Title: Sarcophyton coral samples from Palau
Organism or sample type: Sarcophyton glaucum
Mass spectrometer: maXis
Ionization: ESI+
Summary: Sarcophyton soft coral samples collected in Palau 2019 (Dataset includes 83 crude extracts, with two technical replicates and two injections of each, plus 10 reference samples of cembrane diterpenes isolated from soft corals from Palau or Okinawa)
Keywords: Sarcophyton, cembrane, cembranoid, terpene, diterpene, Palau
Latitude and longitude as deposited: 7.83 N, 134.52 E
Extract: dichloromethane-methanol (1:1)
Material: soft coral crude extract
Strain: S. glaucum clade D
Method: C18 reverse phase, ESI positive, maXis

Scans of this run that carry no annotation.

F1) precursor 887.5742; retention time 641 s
(531.2361, 122) (549.2474, 79) (591.2596, 999) (592.2618, 374) (593.2628, 89) (608.2617, 164) (609.2705, 573) (610.2735, 211) (869.5627, 101) (887.5738, 276)

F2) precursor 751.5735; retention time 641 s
(135.0840, 11) (349.2671, 10) (367.2031, 13) (383.3605, 12) (469.3116, 30) (515.4424, 14) (709.5204, 11) (748.5639, 20) (749.5712, 46) (751.5737, 999)

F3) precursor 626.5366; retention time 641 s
(84.9928, 108) (99.0111, 168) (311.2135, 124) (527.4025, 98) (565.4569, 155) (623.0306, 261) (623.4617, 98) (624.0288, 141) (624.5158, 114) (626.5348, 999)

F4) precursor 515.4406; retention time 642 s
(228.2154, 36) (256.2501, 141) (257.2493, 69) (283.2513, 216) (311.2899, 30) (512.4076, 29) (512.5052, 163) (513.4252, 999) (513.5164, 47) (515.4410, 468)

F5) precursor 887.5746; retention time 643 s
(531.2377, 92) (549.2492, 113) (559.2302, 109) (591.2599, 999) (592.2621, 358) (608.2642, 133) (609.2694, 461) (610.2715, 156) (884.6280, 80) (887.5732, 214)

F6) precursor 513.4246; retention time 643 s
(228.2151, 6) (256.2498, 45) (258.2550, 5) (283.2511, 37) (284.2495, 9) (510.5854, 24) (511.4081, 16) (513.4243, 999)

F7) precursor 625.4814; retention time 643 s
(99.0109, 71) (311.2106, 48) (477.9837, 52) (540.0043, 148) (558.0144, 48) (565.4576, 91) (622.0278, 999) (623.0319, 305) (623.4865, 45) (625.4799, 945)

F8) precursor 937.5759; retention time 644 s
(432.1817, 84) (492.2095, 479) (493.2126, 158) (599.2493, 259) (600.2535, 117) (627.2451, 638) (628.2504, 221) (629.2271, 203) (659.2706, 999) (660.2738, 321)

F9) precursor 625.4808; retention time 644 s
(84.9937, 52) (99.0114, 52) (311.2108, 44) (477.9840, 43) (540.0033, 150) (558.0139, 48) (565.4592, 53) (622.0277, 999) (623.0328, 255) (625.4796, 274)

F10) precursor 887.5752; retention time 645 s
(559.2306, 117) (591.2595, 999) (592.2604, 366) (593.2655, 106) (608.2597, 137) (609.2688, 502) (610.2739, 209) (869.5610, 109) (870.5618, 95) (887.5729, 263)

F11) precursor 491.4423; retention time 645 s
(85.0660, 180) (113.0652, 442) (141.1015, 150) (165.1035, 416) (167.1181, 89) (179.1195, 88) (217.1766, 195) (235.1881, 364) (253.1997, 999) (254.2028, 200)

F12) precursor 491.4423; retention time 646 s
(85.0659, 227) (95.0511, 220) (107.0534, 101) (113.0648, 466) (165.1030, 414) (167.1188, 94) (217.1761, 189) (235.1874, 533) (253.1993, 999) (254.2013, 105)

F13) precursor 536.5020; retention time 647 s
(85.0667, 143) (113.0650, 372) (165.1029, 206) (235.1862, 385) (253.2014, 999) (264.2533, 373) (282.2662, 328) (300.3257, 160) (533.4666, 206) (534.4512, 157)

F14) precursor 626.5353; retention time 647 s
(84.9927, 109) (99.0116, 41) (311.2074, 104) (369.2307, 35) (428.3680, 37) (567.4753, 36) (623.0303, 145) (624.0340, 36) (624.5189, 121) (626.5364, 999)

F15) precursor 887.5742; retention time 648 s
(531.2369, 106) (591.2595, 999) (592.2625, 419) (593.2659, 89) (608.2617, 146) (609.2699, 488) (610.2735, 187) (869.5638, 104) (885.5598, 109) (887.5741, 260)

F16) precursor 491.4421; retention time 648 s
(85.0657, 198) (113.0656, 219) (139.0841, 95) (151.0859, 145) (165.1036, 476) (179.1212, 105) (235.1883, 999) (236.1913, 213) (249.1695, 95) (253.2000, 534)

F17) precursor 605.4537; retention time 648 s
(224.1103, 22) (321.1694, 131) (322.1739, 25) (339.1831, 28) (348.2800, 37) (349.2846, 15) (602.5586, 55) (603.4106, 21) (603.4972, 46) (605.4540, 999)

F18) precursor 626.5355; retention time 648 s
(84.9932, 144) (99.0107, 44) (144.0742, 31) (191.1582, 35) (311.2088, 134) (312.2137, 37) (369.2310, 32) (623.0358, 48) (624.5185, 93) (626.5363, 999)

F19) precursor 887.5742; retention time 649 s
(531.2377, 131) (549.2469, 84) (559.2325, 98) (591.2599, 999) (592.2630, 420) (608.2630, 136) (609.2706, 473) (610.2744, 174) (869.5645, 99) (887.5745, 243)

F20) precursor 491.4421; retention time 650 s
(95.0156, 87) (95.0519, 57) (113.0648, 71) (151.0846, 135) (165.1030, 297) (179.1194, 76) (235.1878, 999) (236.1913, 197) (249.1668, 70) (253.1997, 214)

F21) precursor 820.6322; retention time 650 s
(184.0489, 11) (333.1539, 8) (349.1506, 25) (753.5392, 9) (759.5388, 24) (760.5373, 13) (817.6035, 48) (818.6013, 29) (818.6490, 24) (820.6334, 999)

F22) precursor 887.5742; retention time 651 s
(531.2369, 120) (549.2476, 86) (559.2323, 97) (591.2593, 999) (592.2626, 413) (608.2625, 136) (609.2698, 461) (610.2730, 178) (869.5624, 99) (887.5735, 227)

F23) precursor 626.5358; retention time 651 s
(84.9926, 142) (99.0104, 96) (311.2102, 117) (371.2474, 37) (559.4636, 34) (567.4691, 37) (623.0314, 158) (624.0380, 69) (624.5188, 86) (626.5349, 999)

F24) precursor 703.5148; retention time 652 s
(97.0673, 20) (304.1382, 15) (444.3071, 30) (479.2585, 32) (591.3863, 181) (592.3931, 56) (593.3887, 20) (700.5472, 20) (701.5496, 40) (703.5151, 999)

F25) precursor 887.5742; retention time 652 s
(531.2369, 105) (559.2330, 94) (591.2593, 999) (592.2630, 432) (593.2667, 97) (608.2637, 133) (609.2705, 473) (610.2728, 192) (869.5656, 100) (887.5738, 240)

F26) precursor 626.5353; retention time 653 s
(84.9921, 153) (99.0110, 83) (311.2098, 103) (428.3668, 62) (565.4551, 46) (623.0358, 229) (623.4736, 42) (624.0315, 63) (624.5172, 112) (626.5353, 999)

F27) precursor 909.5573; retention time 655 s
(537.2228, 208) (538.2247, 75) (555.2371, 182) (581.2153, 132) (587.2598, 70) (613.2421, 111) (614.2468, 72) (631.2518, 999) (632.2569, 330) (909.5551, 729)

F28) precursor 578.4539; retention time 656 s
(196.0731, 999) (197.0757, 104) (210.0903, 25) (578.4526, 625)

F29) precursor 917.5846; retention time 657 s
(552.2722, 146) (565.2438, 165) (579.2590, 449) (580.2659, 195) (607.2557, 274) (639.2821, 743) (640.2838, 317) (885.5591, 566) (886.5617, 309) (917.5845, 999)

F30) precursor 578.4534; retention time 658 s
(196.0731, 999) (197.0776, 46) (276.2222, 45) (278.2356, 34) (296.3199, 45) (299.2898, 40) (325.2001, 27) (534.5154, 37) (575.4185, 27) (578.4559, 507)

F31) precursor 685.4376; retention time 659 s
(685.4371, 999)

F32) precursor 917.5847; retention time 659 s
(552.2706, 127) (565.2435, 106) (579.2595, 391) (580.2661, 191) (607.2545, 286) (639.2816, 756) (640.2849, 311) (885.5573, 430) (886.5595, 279) (917.5854, 999)

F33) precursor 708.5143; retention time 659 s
(439.1974, 151) (495.2632, 744) (496.2658, 255) (551.3276, 999) (552.3312, 365) (607.3906, 883) (608.3942, 426) (663.4541, 793) (664.4587, 377) (665.4603, 76)

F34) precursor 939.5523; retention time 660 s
(574.2365, 103) (601.2296, 999) (602.2328, 531) (603.2285, 278) (629.2261, 367) (630.2285, 239) (631.2239, 104) (660.2447, 205) (661.2494, 155) (939.5533, 132)

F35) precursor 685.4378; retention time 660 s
(685.4374, 999)

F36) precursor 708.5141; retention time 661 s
(439.1977, 157) (495.2625, 820) (496.2662, 275) (551.3265, 999) (552.3299, 380) (607.3911, 885) (608.3939, 382) (609.3967, 88) (663.4547, 685) (664.4579, 316)

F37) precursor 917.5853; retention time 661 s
(552.2725, 183) (565.2445, 152) (579.2606, 471) (580.2640, 258) (607.2518, 315) (639.2823, 855) (640.2843, 260) (885.5655, 292) (886.5596, 194) (917.5873, 999)

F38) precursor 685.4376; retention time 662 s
(685.4370, 999)

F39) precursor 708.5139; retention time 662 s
(439.1974, 160) (495.2619, 829) (496.2664, 296) (551.3271, 999) (552.3300, 391) (607.3906, 866) (608.3945, 378) (609.3974, 85) (663.4550, 622) (664.4578, 292)

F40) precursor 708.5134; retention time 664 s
(439.1985, 190) (495.2617, 833) (496.2668, 319) (551.3271, 917) (552.3315, 396) (607.3909, 999) (608.3928, 434) (663.4528, 760) (664.4565, 343) (665.4595, 129)

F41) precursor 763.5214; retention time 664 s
(101.0380, 999) (102.0411, 105) (102.0952, 46) (377.2281, 73) (383.3606, 64) (639.4951, 42) (759.5991, 71) (760.5090, 73) (760.5892, 239) (761.5931, 238)

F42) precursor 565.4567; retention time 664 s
(119.0562, 139) (161.1048, 119) (264.2193, 199) (269.2085, 131) (309.2051, 999) (310.2047, 190) (310.2958, 95) (520.4606, 160) (563.4415, 659) (565.4587, 618)

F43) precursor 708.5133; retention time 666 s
(439.1987, 163) (495.2632, 813) (496.2689, 267) (551.3255, 999) (552.3292, 486) (607.3911, 957) (608.3937, 299) (639.4942, 249) (663.4547, 631) (664.4610, 345)

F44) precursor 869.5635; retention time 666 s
(104.0737, 29) (132.0730, 22) (544.3599, 23) (591.2609, 381) (592.2603, 154) (593.2659, 25) (811.4658, 27) (866.6644, 30) (867.6578, 999) (869.5612, 514)

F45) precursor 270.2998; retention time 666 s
(88.0407, 20) (97.0674, 25) (133.0736, 26) (186.1979, 316) (187.2043, 52) (226.2337, 126) (227.2408, 45) (230.1213, 26) (268.2485, 30) (270.2999, 999)

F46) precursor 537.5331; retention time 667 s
(281.2804, 154) (282.2648, 999) (283.2686, 198) (284.2761, 24) (299.2932, 149) (300.2970, 26) (537.5319, 35)

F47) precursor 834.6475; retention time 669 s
(831.6157, 8) (834.6476, 999)

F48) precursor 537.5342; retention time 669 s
(264.2512, 20) (281.2808, 178) (282.2651, 999) (283.2683, 216) (284.2760, 28) (299.2917, 167) (300.2983, 25) (535.5079, 21) (537.5311, 32)

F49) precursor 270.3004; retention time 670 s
(102.0948, 35) (111.0856, 25) (119.0567, 27) (184.1829, 55) (186.1998, 452) (187.2019, 50) (226.2338, 92) (227.2366, 32) (254.2306, 60) (270.3004, 999)

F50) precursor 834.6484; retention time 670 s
(831.6167, 9) (834.6485, 999)

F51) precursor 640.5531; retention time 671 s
(84.9930, 203) (144.0737, 40) (151.1231, 38) (177.1383, 56) (195.1527, 68) (297.1924, 222) (298.1955, 38) (310.2990, 47) (638.5345, 275) (640.5504, 999)

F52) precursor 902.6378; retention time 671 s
(593.2382, 58) (625.2595, 25) (834.6479, 999) (835.6525, 519) (836.6591, 130) (856.6294, 44)

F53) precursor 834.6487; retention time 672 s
(831.6156, 8) (834.6479, 999)

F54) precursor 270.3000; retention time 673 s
(69.0310, 29) (102.0929, 40) (184.1840, 49) (186.1983, 436) (187.2013, 43) (226.2338, 77) (227.1559, 21) (227.2382, 36) (268.2495, 39) (270.3000, 999)

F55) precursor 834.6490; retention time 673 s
(355.1880, 6) (563.4585, 5) (830.6045, 13) (831.1149, 18) (831.6243, 24) (832.1205, 7) (832.6347, 9) (832.7231, 6) (834.6484, 999)

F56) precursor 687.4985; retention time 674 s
(279.1054, 999) (280.1080, 190) (281.1108, 20) (685.4385, 423) (687.4980, 941)

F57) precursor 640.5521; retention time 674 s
(84.9931, 201) (144.0731, 41) (151.1207, 36) (195.1530, 68) (261.0917, 32) (267.2520, 55) (297.1926, 171) (298.1979, 59) (638.5374, 267) (640.5503, 999)

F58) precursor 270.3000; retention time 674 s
(102.0963, 27) (184.1828, 65) (186.2001, 446) (187.2064, 45) (197.0569, 23) (226.2328, 84) (227.2405, 26) (254.2350, 21) (268.2479, 33) (270.3004, 999)

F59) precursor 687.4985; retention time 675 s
(279.1060, 999) (280.1094, 133) (281.1149, 20) (685.4386, 327) (685.5261, 22) (687.4969, 694)

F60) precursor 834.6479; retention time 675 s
(355.1794, 13) (503.4057, 13) (551.2492, 11) (830.6031, 23) (830.6458, 12) (831.1115, 45) (831.6190, 56) (832.1210, 14) (832.6190, 16) (834.6488, 999)

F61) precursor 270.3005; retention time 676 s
(86.0619, 26) (102.0966, 27) (156.1440, 17) (184.1847, 42) (186.1982, 258) (187.2043, 31) (226.2351, 164) (227.2360, 17) (268.2569, 19) (270.2997, 999)

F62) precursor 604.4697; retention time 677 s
(196.0732, 999) (197.0764, 105) (222.0905, 95) (349.2590, 22) (601.4763, 29) (602.4731, 21) (604.4711, 653)

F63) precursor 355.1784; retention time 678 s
(227.0957, 51) (310.3345, 53) (313.1656, 50) (339.1853, 86) (355.1794, 999)

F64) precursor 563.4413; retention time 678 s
(264.2180, 44) (264.2523, 326) (265.2544, 37) (282.2660, 54) (307.1908, 103) (308.1946, 31) (309.2066, 47) (560.5187, 150) (561.5229, 64) (563.4409, 999)

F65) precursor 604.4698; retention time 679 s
(157.0774, 48) (196.0729, 999) (197.0755, 184) (222.0860, 122) (339.1872, 66) (352.3867, 56) (601.4959, 174) (602.4795, 80) (602.5569, 67) (604.4695, 658)

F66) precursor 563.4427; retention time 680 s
(264.2170, 22) (264.2530, 63) (282.2657, 13) (307.1925, 83) (308.1956, 30) (309.2036, 22) (309.2773, 22) (560.5207, 96) (561.3957, 18) (563.4426, 999)

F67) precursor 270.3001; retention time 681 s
(97.0682, 26) (100.0448, 21) (102.0959, 54) (119.0571, 28) (184.1805, 50) (186.1990, 326) (187.2005, 51) (226.2368, 87) (227.2376, 19) (270.3003, 999)

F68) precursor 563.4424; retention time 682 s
(264.2172, 203) (264.2519, 71) (282.2696, 53) (307.1895, 93) (309.2067, 104) (309.2750, 52) (560.5185, 599) (561.3749, 96) (561.5233, 92) (563.4423, 999)

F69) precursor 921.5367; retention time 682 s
(625.2224, 999) (626.2263, 405) (627.2209, 400) (628.2214, 129) (642.2250, 88) (643.2325, 327) (644.2363, 159) (645.2307, 109) (903.5255, 98) (921.5414, 122)

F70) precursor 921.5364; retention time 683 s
(625.2222, 999) (626.2255, 391) (627.2205, 429) (628.2235, 98) (642.2246, 92) (643.2339, 347) (644.2309, 165) (645.2335, 120) (903.5273, 101) (904.5283, 84)

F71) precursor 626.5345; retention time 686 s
(84.9927, 126) (99.0102, 160) (239.2187, 45) (311.2094, 120) (428.3687, 120) (623.0336, 163) (623.5031, 53) (624.0325, 69) (624.5161, 65) (626.5342, 999)

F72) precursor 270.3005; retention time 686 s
(102.0948, 24) (184.1853, 41) (186.1992, 231) (187.2008, 21) (226.2363, 113) (268.2495, 23) (270.3005, 999)

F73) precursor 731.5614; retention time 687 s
(109.0686, 31) (135.0872, 27) (161.1077, 27) (349.1880, 880) (350.1927, 170) (381.3420, 36) (383.3604, 56) (428.3696, 47) (729.5849, 47) (731.5603, 999)

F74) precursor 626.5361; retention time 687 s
(84.9940, 76) (99.0110, 224) (144.0740, 49) (248.1086, 67) (311.2082, 182) (367.2560, 67) (623.0292, 194) (624.0337, 89) (624.5095, 52) (626.5369, 999)

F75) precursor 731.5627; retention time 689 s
(161.1078, 50) (349.1882, 969) (350.1915, 198) (351.1940, 25) (381.3418, 38) (383.3617, 55) (428.3665, 53) (728.5938, 27) (729.5615, 68) (731.5598, 999)

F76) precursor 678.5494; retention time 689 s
(358.2965, 137) (359.3047, 59) (422.2985, 379) (423.3033, 147) (424.3041, 35) (541.4534, 36) (614.5471, 230) (615.5550, 87) (676.5466, 28) (678.5480, 999)

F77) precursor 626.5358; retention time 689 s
(84.9938, 119) (99.0109, 201) (311.2078, 102) (370.2834, 58) (428.3688, 120) (623.0323, 278) (623.5205, 111) (624.0355, 76) (624.5215, 96) (626.5345, 999)

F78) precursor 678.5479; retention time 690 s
(331.2513, 39) (358.2978, 208) (359.3030, 49) (422.3004, 566) (423.3029, 143) (614.5483, 267) (615.5533, 85) (675.5184, 35) (676.5487, 31) (678.5473, 999)

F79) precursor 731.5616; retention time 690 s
(147.0903, 37) (161.1087, 73) (349.1882, 999) (350.1934, 249) (381.3454, 32) (383.3578, 83) (428.3667, 78) (603.4604, 57) (729.5629, 63) (731.5600, 932)

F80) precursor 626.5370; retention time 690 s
(84.9934, 64) (99.0111, 180) (239.2205, 38) (311.2086, 88) (428.3683, 63) (623.0343, 296) (623.5210, 67) (624.0369, 74) (624.5198, 91) (626.5346, 999)

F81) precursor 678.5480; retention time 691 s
(331.2513, 35) (358.2982, 213) (359.3028, 61) (422.2991, 591) (423.3026, 141) (424.3036, 53) (614.5468, 272) (615.5510, 105) (676.5547, 45) (678.5488, 999)

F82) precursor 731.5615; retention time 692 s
(149.1046, 76) (161.1055, 61) (349.1883, 792) (350.1905, 179) (381.3388, 73) (383.3582, 139) (428.3680, 166) (728.5807, 77) (729.5624, 124) (731.5632, 999)

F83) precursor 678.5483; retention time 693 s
(358.2975, 187) (359.3025, 51) (422.2990, 564) (423.3016, 203) (424.3003, 31) (614.5462, 226) (615.5449, 80) (675.5409, 35) (676.5515, 43) (678.5472, 999)

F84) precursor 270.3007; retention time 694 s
(69.0307, 32) (83.0471, 39) (85.0654, 28) (114.0963, 23) (184.1831, 26) (186.1989, 352) (187.2027, 80) (226.2350, 142) (227.2383, 38) (270.3010, 999)

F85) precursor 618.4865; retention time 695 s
(210.0898, 999) (211.0931, 107) (393.9634, 34) (455.9791, 34) (477.9886, 46) (540.0034, 165) (558.0131, 54) (615.5823, 66) (616.5805, 44) (618.4854, 682)

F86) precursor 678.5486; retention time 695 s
(358.2970, 134) (422.2993, 529) (423.3037, 196) (541.4578, 87) (542.4615, 49) (614.5473, 267) (615.5533, 96) (617.4842, 47) (676.5519, 53) (678.5472, 999)

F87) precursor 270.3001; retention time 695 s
(83.0489, 65) (100.0800, 22) (102.0936, 29) (184.1848, 44) (186.1991, 326) (187.2039, 27) (226.2330, 121) (227.2399, 30) (254.2303, 36) (270.2994, 999)

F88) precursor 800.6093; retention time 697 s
(104.0744, 197) (132.0750, 65) (184.0490, 49) (338.1753, 28) (371.2482, 27) (738.5069, 29) (797.5974, 33) (797.6484, 52) (798.5994, 73) (800.6063, 999)

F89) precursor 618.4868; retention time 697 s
(210.0904, 999) (211.0920, 67) (393.9648, 75) (413.9705, 61) (477.9831, 139) (540.0062, 365) (558.0161, 125) (615.5723, 147) (616.5819, 109) (618.4854, 700)

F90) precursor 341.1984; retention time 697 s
(133.0394, 58) (147.0904, 55) (339.1816, 218) (341.1971, 999)

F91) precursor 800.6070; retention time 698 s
(104.0747, 99) (132.0740, 64) (178.0837, 29) (184.0504, 60) (338.1758, 35) (371.2502, 23) (797.6348, 75) (798.5889, 75) (798.6454, 60) (800.6068, 999)

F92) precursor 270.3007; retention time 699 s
(100.0806, 27) (102.0942, 31) (184.1813, 28) (186.1993, 304) (226.2335, 196) (227.2388, 37) (230.1218, 26) (254.2352, 43) (268.2504, 46) (270.2998, 999)

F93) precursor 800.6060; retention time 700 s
(104.0751, 238) (132.0729, 108) (178.0851, 25) (184.0505, 25) (355.1756, 29) (797.5612, 26) (797.6476, 70) (798.5895, 77) (798.6558, 57) (800.6085, 999)

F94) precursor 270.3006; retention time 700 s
(97.0687, 28) (102.0981, 24) (186.1988, 319) (187.2063, 28) (214.0898, 26) (226.2349, 201) (230.1211, 41) (254.2353, 34) (268.2429, 29) (270.3002, 999)

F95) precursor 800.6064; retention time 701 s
(104.0749, 194) (132.0741, 118) (178.0869, 30) (184.0510, 48) (738.4940, 30) (797.5306, 28) (797.6577, 52) (798.5901, 73) (798.6532, 51) (800.6067, 999)

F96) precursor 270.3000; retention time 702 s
(97.0673, 23) (100.0785, 37) (102.0934, 20) (128.1131, 19) (184.1829, 24) (186.2005, 329) (187.2020, 39) (226.2332, 149) (227.2344, 50) (270.2989, 999)

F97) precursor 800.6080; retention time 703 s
(104.0742, 176) (132.0731, 130) (184.0508, 42) (472.3553, 16) (603.4574, 24) (738.5004, 20) (797.6437, 71) (798.5857, 63) (798.6471, 50) (800.6073, 999)

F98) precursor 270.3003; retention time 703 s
(69.0312, 43) (102.0938, 26) (109.0377, 26) (184.1832, 57) (186.2000, 390) (226.2328, 242) (227.2404, 51) (230.1172, 30) (268.2483, 58) (270.2994, 999)

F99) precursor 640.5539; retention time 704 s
(84.9931, 171) (95.0529, 41) (144.0739, 48) (177.1404, 88) (195.1538, 83) (297.1913, 218) (298.1954, 76) (624.5319, 62) (638.5375, 256) (640.5507, 999)

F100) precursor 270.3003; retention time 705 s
(64.9390, 30) (119.0561, 29) (128.1150, 27) (156.1492, 32) (186.1990, 410) (187.2006, 48) (226.2338, 205) (227.2375, 76) (268.2492, 26) (270.2994, 999)
